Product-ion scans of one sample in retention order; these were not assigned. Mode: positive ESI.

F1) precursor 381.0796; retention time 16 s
381.079:999 116.070:124 287.067:18 215.059:16 294.098:12 296.070:12 200.047:11 153.039:10 333.180:10 189.033:10 219.020:10 216.979:9 199.012:9 174.967:9 315.030:8 117.072:8 145.048:8 211.044:8 216.059:8 289.089:8 296.050:8 97.028:7 283.032:7 305.076:7 101.025:7 245.050:7 197.039:7 208.042:7

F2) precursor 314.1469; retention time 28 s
149.058:999 117.055:367 135.065:329 293.013:217 279.231:198 272.069:138 265.059:123 99.042:116 163.085:112 110.035:105 231.035:101 309.922:101 276.178:90 253.160:86 105.033:82 178.053:82 312.105:82 145.050:79 135.043:75 174.899:75 271.093:71 121.065:64 164.071:64 219.016:64 281.062:60 150.960:52 280.112:52 297.120:52

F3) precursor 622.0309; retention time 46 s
622.029:999 539.999:117 289.939:64 620.079:63 421.046:59 380.047:50 413.976:50 475.990:50 182.963:43 311.953:41 170.957:40 247.936:40 363.303:39 332.939:37 549.540:37 456.002:36 604.164:34 286.940:33 312.936:33 474.991:33 543.965:33 269.938:31 436.991:31 437.950:31 546.451:31 399.964:30 616.826:30 259.096:29

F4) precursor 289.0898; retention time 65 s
289.090:999 229.085:425 287.110:247 248.167:144 167.072:137 251.078:129 252.058:122 129.090:110 245.003:103 187.072:99 224.053:99 251.043:95 177.002:87 184.942:87 127.052:84 285.003:84 84.043:80 176.074:80 269.045:80 197.080:76 160.049:72 243.043:68 245.123:61 188.042:53 249.913:53 201.046:49

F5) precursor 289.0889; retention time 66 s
289.092:999 243.044:106 170.083:97 170.971:79 240.877:79 116.069:76 282.885:73 187.077:70 188.034:67 228.025:67 251.061:67 115.042:64 214.058:64 230.088:58 271.078:58 153.061:55 243.080:55 107.071:52 175.039:52

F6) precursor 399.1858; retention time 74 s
245.101:999 119.072:581 145.049:507 101.060:430 263.109:270 363.168:270 220.120:237 227.089:224 246.106:203 381.186:203 147.049:197 305.130:169 99.046:166 355.095:163 83.051:160 236.106:154 397.132:138 305.096:129 376.909:129 152.105:123 228.028:123 349.054:117 85.029:114 165.090:108 397.105:108 81.033:105 177.057:101 245.835:101

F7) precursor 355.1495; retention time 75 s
182.084:999 147.043:570 164.070:340 217.052:303 355.152:299 249.054:207 293.061:197 136.076:183 177.053:148 353.087:141 229.046:133 115.038:116 285.134:109 183.083:99 132.039:96 213.031:94 231.047:94 255.053:94 337.122:94 319.118:91 327.845:91 153.056:81 275.049:81 121.054:76 127.022:76 209.087:76 126.057:74 148.047:74

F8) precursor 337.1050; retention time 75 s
337.103:999 145.049:162 147.039:91 83.050:87 258.046:85 143.036:82 230.044:80 233.034:76 283.122:65 155.070:60 268.100:60 240.014:58 277.086:53 311.962:53 253.004:51 255.109:51 276.998:51 303.101:51 290.082:49 161.054:47 170.998:47 219.012:47 296.843:47 313.052:47 157.066:45 174.126:45 280.138:45 146.067:42

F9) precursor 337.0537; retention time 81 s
337.052:999 139.075:182 105.033:159 231.048:134 145.047:112 109.029:104 187.087:89 249.060:83 105.020:74 125.099:62 154.964:61 279.284:61 315.106:61 185.066:59 203.060:59 214.050:57 225.028:57 99.043:55 233.035:55 180.042:53 153.058:51 196.936:51 160.999:49 274.104:49 176.074:47 205.033:47 328.310:45 200.089:44

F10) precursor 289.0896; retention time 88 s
289.091:999 285.013:317 242.063:169 173.098:117 229.090:114 221.010:111 109.104:108 237.095:98 239.035:95 272.009:92 171.032:89 98.976:86 230.094:86 97.065:83 135.083:83 274.095:83 131.057:77 172.099:74 185.107:74 227.201:74 152.027:71 247.135:71 258.069:71 283.105:71 188.968:68 243.070:68 273.082:68 224.087:65

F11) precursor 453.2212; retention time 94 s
241.144:999 453.225:663 149.097:661 206.045:558 259.156:412 177.056:229 160.070:220 141.091:215 178.049:193 417.174:157 242.147:152 127.041:148 121.101:119 215.130:114 202.090:105 123.081:92 188.031:87 322.130:85 185.095:80 103.037:78 146.060:72 191.116:70 157.034:67 187.057:67 125.093:65 207.049:61 271.187:61 399.149:61

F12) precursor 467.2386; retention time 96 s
467.238:999 160.076:192 178.087:112 166.089:90 145.049:87 465.217:60 105.032:52 322.129:51 141.020:49 191.040:49 293.037:48 220.097:45 333.045:45 275.005:44 305.132:42 207.066:40 288.148:40 119.085:39 219.167:39 150.093:38 185.117:38 303.017:38 163.038:36 203.067:36 251.152:35 383.026:35 385.252:35 443.057:35

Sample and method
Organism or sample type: Citrus sinensis
MS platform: maXis 4G
Preparation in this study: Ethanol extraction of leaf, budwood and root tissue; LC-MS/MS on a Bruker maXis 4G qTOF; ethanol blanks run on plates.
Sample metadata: health: Sick; setting: orchard grove; genotype: rootstock Swingle; disease rating: 3; material: Leaf; strain: Hamlin scion; extract: ethanol
Dataset: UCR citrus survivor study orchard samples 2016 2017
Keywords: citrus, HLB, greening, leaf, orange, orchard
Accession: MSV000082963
